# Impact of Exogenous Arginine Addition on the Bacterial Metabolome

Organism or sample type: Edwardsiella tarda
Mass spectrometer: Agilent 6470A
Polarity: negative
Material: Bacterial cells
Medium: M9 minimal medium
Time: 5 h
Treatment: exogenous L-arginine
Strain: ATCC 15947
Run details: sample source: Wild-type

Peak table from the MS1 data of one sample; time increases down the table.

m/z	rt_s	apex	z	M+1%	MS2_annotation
108.815	627	6.0e6	-	-
435.224	627	4.1e6	-	-
633.450	628	6.0e6	1	39	C34H66O8P-
112.984	631	8.5e7	-	-
115.919	631	6.6e7	-	-
509.288	631	8.5e6	1	26
403.306	633	5.3e6	1	24
130.943	637	5.2e7	-	-
112.985	637	9.4e7	-	-
112.985	638	8.9e7	-	-
130.943	640	6.6e7	-	-
423.252	640	3.3e7	1	21
491.239	640	4.4e6	1	22	C21H41NaO9P-
115.920	642	8.3e7	-	-
403.306	643	2.1e7	1	25
112.984	643	9.6e7	-	-
115.920	643	8.3e7	-	-
130.943	643	7.8e7	-	-
116.927	643	4.1e7	-	-
112.985	644	9.6e7	-	-
112.985	647	9.9e7	-	-
449.268	647	3.1e7	1	24	C22H42O7P-
517.254	647	4.8e6	1	25	C23H43NaO9P-
115.920	652	6.1e7	-	-
130.943	654	5.6e7	-	-
130.943	660	6.0e7	-	-
112.985	660	1.0e8	-	-
115.920	660	7.6e7	-	-
384.936	661	2.7e7	-	-
656.885	661	6.3e6	-	-
316.948	661	4.1e7	-	-
452.923	661	2.1e7	1	8
520.910	661	1.5e7	-	-
512.288	661	7.0e6	2	55
112.985	664	9.8e7	-	-
473.282	664	9.4e6	1	28	C28H42O4P-
130.943	665	5.7e7	-	-
588.898	666	1.2e7	1	11
609.558	666	5.5e6	1	41
695.504	666	5.4e6	1	48
724.873	666	3.9e6	-	-
116.927	666	4.1e7	-	-
248.961	666	4.0e7	-	-
306.919	666	4.2e6	-	-
517.254	669	4.4e6	1	28	C23H43NaO9P-
449.268	669	2.8e7	1	23	C22H42O7P-
130.943	670	6.2e7	-	-
112.985	671	1.1e8	1	2
115.919	671	7.9e7	-	-
180.972	671	2.3e7	-	-
112.985	673	1.0e8	-	-
198.931	673	5.2e6	-	-
283.264	676	8.9e6	1	20
351.251	676	5.2e6	1	19
115.920	677	7.5e7	-	-
130.943	677	6.7e7	-	-
130.943	680	7.0e7	-	-
294.953	681	3.5e6	1	15
523.304	681	8.0e6	1	33
582.880	681	4.9e6	1	12
362.941	681	4.4e6	1	17
112.987	683	5.0e6	-	-
226.965	683	4.2e6	-	-
514.893	685	7.2e6	1	10
446.905	685	1.0e7	1	9
378.918	686	2.0e7	1	7
644.851	687	3.4e6	1	13
115.922	687	4.9e6	-	-
310.931	688	2.5e7	1	7
576.864	691	6.7e6	-	-
440.889	694	2.0e7	1	9
508.876	694	1.1e7	-	-
638.834	694	5.4e6	-	-
570.847	695	8.7e6	1	10
403.555	695	3.5e6	-	-
288.936	700	7.7e6	-	-
174.952	701	4.5e6	-	-
502.859	702	8.8e6	-	-
673.482	702	4.4e6	-	-	C37H71O8P [M-H]-
394.891	706	1.6e7	-	-
456.861	706	7.9e6	1	11
524.848	706	4.3e6	-	-
190.928	708	7.4e7	1	3
320.886	708	3.3e7	1	5
146.938	708	2.5e7	-	-
231.931	708	2.1e7	-	-
258.916	708	1.4e7	-	-
180.899	708	1.4e7	-	-
388.874	708	1.2e7	1	6
326.903	708	1.1e7	1	7
336.858	708	1.1e7	-	-
221.946	708	6.4e6	-	-
103.919	708	5.9e6	-	-
472.833	708	5.9e6	-	-
188.932	708	5.0e6	-	-
136.909	708	5.0e6	-	-
182.896	708	4.4e6	-	-
534.803	708	3.6e6	-	-
466.815	708	3.4e6	-	-
102.948	708	3.4e6	-	-
523.304	711	1.0e7	1	27
174.952	712	4.1e6	-	-
174.959	714	8.9e6	-	-
